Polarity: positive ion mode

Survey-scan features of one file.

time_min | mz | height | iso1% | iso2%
5.97 | 530.245 | 9.8e2 | 33 | -
5.97 | 764.255 | 7.7e2 | 71 | -
5.97 | 1471.606 | 7.6e2 | - | -
5.97 | 193.047 | 7.4e2 | 16 | -
5.97 | 396.606 | 7.3e2 | 44 | -
5.97 | 768.292 | 6.1e2 | 45 | 26
5.97 | 397.607 | 3.8e2 | 52 | -
5.97 | 750.278 | 3.7e2 | 66 | -
5.97 | 368.648 | 3.2e2 | 49 | -
5.97 | 763.252 | 3.2e2 | 80 | -
5.97 | 207.063 | 2.9e2 | - | -
5.97 | 1473.619 | 2.9e2 | 41 | -
5.97 | 752.293 | 2.3e2 | - | -
5.97 | 395.603 | 2.2e2 | 47 | -
5.97 | 762.747 | 2.0e2 | - | -
5.97 | 1132.408 | 2.0e2 | 72 | -
5.97 | 784.285 | 1.8e2 | 37 | -
5.97 | 732.272 | 1.7e2 | 64 | -
5.97 | 395.105 | 1.5e2 | - | -
5.97 | 767.281 | 1.4e2 | - | -
5.97 | 1470.599 | 1.0e2 | - | -
5.97 | 742.306 | 9.2e1 | - | -
5.97 | 1528.527 | 9.1e1 | 86 | -
5.97 | 864.179 | 8.0e1 | - | -
5.97 | 756.280 | 6.9e1 | - | -
5.97 | 722.285 | 6.7e1 | 51 | -
5.97 | 1525.521 | 6.0e1 | - | -
5.97 | 761.752 | 5.9e1 | - | -
5.97 | 754.283 | 5.9e1 | - | -
5.97 | 793.230 | 5.6e1 | - | -
5.97 | 882.193 | 5.3e1 | - | -
5.97 | 866.191 | 5.2e1 | - | -
5.97 | 828.196 | 4.9e1 | - | -
5.97 | 881.210 | 4.9e1 | - | -
5.99 | 706.292 | 2.2e3 | 42 | 12
5.99 | 740.302 | 1.7e2 | - | -
5.99 | 753.310 | 8.2e1 | - | -
5.99 | 720.269 | 7.6e1 | 57 | -
5.99 | 747.746 | 5.5e1 | - | -
5.99 | 700.252 | 5.5e1 | - | -
5.99 | 755.271 | 5.3e1 | - | -
5.99 | 748.755 | 4.7e1 | - | -
5.99 | 177.052 | 4.6e1 | - | -
6.00 | 514.250 | 1.9e2 | - | -
6.00 | 704.277 | 1.6e2 | 47 | -
6.00 | 676.285 | 1.1e2 | 40 | -
6.00 | 111.018 | 1.0e2 | - | -
6.00 | 381.603 | 9.5e1 | - | -
6.00 | 500.230 | 6.0e1 | - | -
6.05 | 355.115 | 1.0e2 | 15 | -
6.05 | 111.016 | 6.3e1 | - | -
6.19 | 186.967 | 7.7e1 | - | -
6.27 | 125.964 | 4.8e1 | - | -
6.31 | 750.318 | 2.4e2 | 43 | 12
6.33 | 111.018 | 1.1e2 | - | -
6.33 | 660.287 | 4.7e1 | - | -
6.36 | 720.306 | 8.6e1 | - | -
6.36 | 543.204 | 5.5e1 | - | -
6.39 | 186.955 | 6.3e1 | - | -
6.39 | 397.039 | 5.4e1 | - | -
6.41 | 690.297 | 3.5e2 | 43 | 15
6.41 | 117.960 | 1.2e2 | - | -
6.41 | 514.250 | 9.7e1 | - | -
6.50 | 111.018 | 1.1e2 | - | -
6.50 | 140.990 | 8.2e1 | - | -
6.51 | 115.964 | 2.6e2 | - | -
6.63 | 158.961 | 1.4e2 | - | -
6.65 | 140.952 | 7.0e1 | - | -
6.72 | 111.018 | 8.8e1 | - | -
6.78 | 137.964 | 6.6e1 | - | -
6.80 | 186.968 | 7.6e1 | - | -
6.82 | 674.301 | 9.3e1 | - | -
6.92 | 140.993 | 7.9e1 | - | -
6.95 | 111.017 | 9.5e1 | - | -
7.01 | 140.991 | 7.7e1 | - | -
7.06 | 138.979 | 8.4e1 | - | -
7.06 | 186.955 | 5.5e1 | - | -
7.26 | 112.015 | 6.7e1 | - | -
7.28 | 111.017 | 1.5e2 | - | -
7.28 | 154.967 | 4.7e1 | - | -
7.36 | 111.018 | 1.5e2 | - | -
7.64 | 141.959 | 9.8e1 | - | -
7.64 | 137.964 | 5.6e1 | - | -
7.70 | 140.953 | 7.6e1 | - | -
7.81 | 140.992 | 6.9e1 | - | -
7.94 | 112.016 | 5.8e1 | - | -
8.09 | 140.993 | 6.3e1 | - | -
8.11 | 112.016 | 6.3e1 | - | -
8.28 | 138.979 | 8.0e1 | - | -
8.37 | 186.955 | 6.6e1 | - | -
8.42 | 140.991 | 8.0e1 | - | -
8.45 | 139.987 | 5.6e1 | - | -
8.50 | 234.098 | 6.3e1 | - | -
8.52 | 140.987 | 7.8e1 | - | -
8.57 | 145.951 | 7.5e1 | - | -
8.57 | 112.015 | 4.8e1 | - | -
8.60 | 141.959 | 9.7e1 | - | -
9.05 | 112.016 | 5.9e1 | - | -
9.05 | 475.245 | 5.1e1 | - | -
9.06 | 419.222 | 6.5e1 | - | -
9.06 | 491.104 | 5.2e1 | - | -
9.18 | 466.218 | 2.3e2 | 34 | 9
9.20 | 387.174 | 1.4e3 | 29 | 6
9.20 | 418.219 | 2.5e2 | - | -
9.20 | 474.244 | 2.5e2 | 37 | 7
9.20 | 121.064 | 2.2e2 | - | -
9.20 | 404.203 | 2.1e2 | 24 | -
9.20 | 105.069 | 1.6e2 | 11 | -
9.20 | 267.120 | 9.1e1 | - | -
9.20 | 432.236 | 7.5e1 | - | -
9.20 | 790.377 | 7.2e1 | - | -
9.20 | 369.170 | 5.5e1 | - | -
9.20 | 486.094 | 5.3e1 | - | -
9.20 | 281.101 | 5.2e1 | - | -
9.22 | 489.103 | 1.6e2 | 29 | 47
9.22 | 323.040 | 1.1e2 | - | -
9.22 | 488.259 | 1.0e2 | - | -
9.22 | 325.035 | 5.3e1 | - | -
9.23 | 138.980 | 7.5e1 | - | -
9.23 | 281.097 | 4.7e1 | - | -
9.28 | 145.954 | 7.8e1 | - | -
9.35 | 140.953 | 5.8e1 | - | -
9.54 | 111.017 | 2.2e2 | - | -
9.56 | 140.992 | 7.2e1 | - | -
9.76 | 133.975 | 5.5e1 | - | -
9.81 | 138.979 | 8.2e1 | - | -
9.81 | 141.957 | 7.9e1 | - | -
9.91 | 140.994 | 7.7e1 | - | -
9.93 | 137.964 | 5.1e1 | - | -
10.14 | 140.993 | 5.8e1 | - | -
10.17 | 101.010 | 5.0e1 | - | -
10.22 | 253.214 | 1.5e2 | 22 | -
10.22 | 135.116 | 1.4e2 | - | -
10.22 | 346.291 | 1.3e2 | - | -
10.24 | 191.178 | 1.9e2 | 16 | -
10.24 | 297.241 | 1.0e2 | - | -
10.24 | 209.190 | 6.9e1 | - | -
10.24 | 145.955 | 6.4e1 | - | -
10.24 | 140.988 | 6.3e1 | - | -
10.27 | 337.231 | 5.9e1 | - | -
10.32 | 376.302 | 2.6e2 | 28 | -
10.32 | 341.266 | 1.0e2 | - | -
10.32 | 209.187 | 5.6e1 | - | -
10.34 | 390.319 | 1.5e2 | - | -
10.34 | 151.096 | 6.6e1 | - | -
10.36 | 391.315 | 5.3e1 | - | -
10.37 | 420.328 | 1.6e2 | 28 | -
10.37 | 434.340 | 5.8e1 | 28 | -
10.41 | 381.259 | 6.5e1 | - | -
10.49 | 140.990 | 7.0e1 | - | -
10.54 | 113.964 | 1.1e2 | - | -
10.59 | 354.284 | 5.7e1 | - | -
10.65 | 141.961 | 7.6e1 | - | -
10.70 | 111.018 | 1.8e2 | - | -
10.70 | 243.882 | 4.8e1 | - | -
10.73 | 145.955 | 7.9e1 | - | -
10.85 | 112.016 | 8.5e1 | - | -
10.88 | 112.014 | 6.3e1 | - | -
11.05 | 139.986 | 5.0e1 | - | -
11.10 | 141.959 | 9.4e1 | - | -
11.16 | 111.018 | 2.4e2 | - | -
11.16 | 112.016 | 8.9e1 | - | -
11.21 | 184.985 | 8.2e1 | - | -
11.26 | 243.883 | 5.3e1 | - | -
11.38 | 140.994 | 6.0e1 | - | -
11.48 | 186.972 | 5.2e1 | - | -
11.65 | 111.018 | 1.9e2 | - | -
11.73 | 140.995 | 5.6e1 | - | -
11.80 | 100.011 | 8.9e1 | - | -
11.80 | 139.988 | 5.2e1 | - | -
11.82 | 111.017 | 2.3e2 | - | -
11.82 | 112.016 | 7.9e1 | - | -
11.90 | 140.992 | 6.6e1 | - | -
12.02 | 528.408 | 4.7e1 | - | -
12.04 | 133.975 | 5.5e1 | - | -
12.04 | 484.378 | 4.9e1 | 37 | -
12.09 | 440.353 | 4.7e1 | - | -
12.16 | 111.017 | 2.1e2 | - | -
12.16 | 112.015 | 9.0e1 | - | -
12.18 | 158.963 | 4.7e1 | - | -
12.35 | 111.017 | 3.0e2 | - | -
12.36 | 140.991 | 7.5e1 | - | -
12.41 | 139.987 | 5.1e1 | - | -
12.52 | 243.885 | 5.1e1 | - | -
12.55 | 141.960 | 5.8e1 | - | -
12.58 | 371.099 | 1.3e2 | 37 | -
12.62 | 149.023 | 7.9e1 | - | -
12.62 | 297.078 | 4.6e1 | - | -
12.65 | 111.017 | 2.9e2 | - | -
12.65 | 112.015 | 1.1e2 | - | -
12.70 | 335.257 | 1.0e2 | 29 | -
12.70 | 447.249 | 6.0e1 | 24 | -
12.74 | 138.979 | 8.3e1 | - | -
12.74 | 140.990 | 7.1e1 | - | -
12.77 | 141.962 | 6.3e1 | - | -
12.77 | 133.975 | 4.9e1 | - | -
12.84 | 140.993 | 6.4e1 | - | -
12.96 | 141.960 | 5.5e1 | - | -
13.13 | 138.979 | 8.2e1 | - | -
13.26 | 140.993 | 7.2e1 | - | -
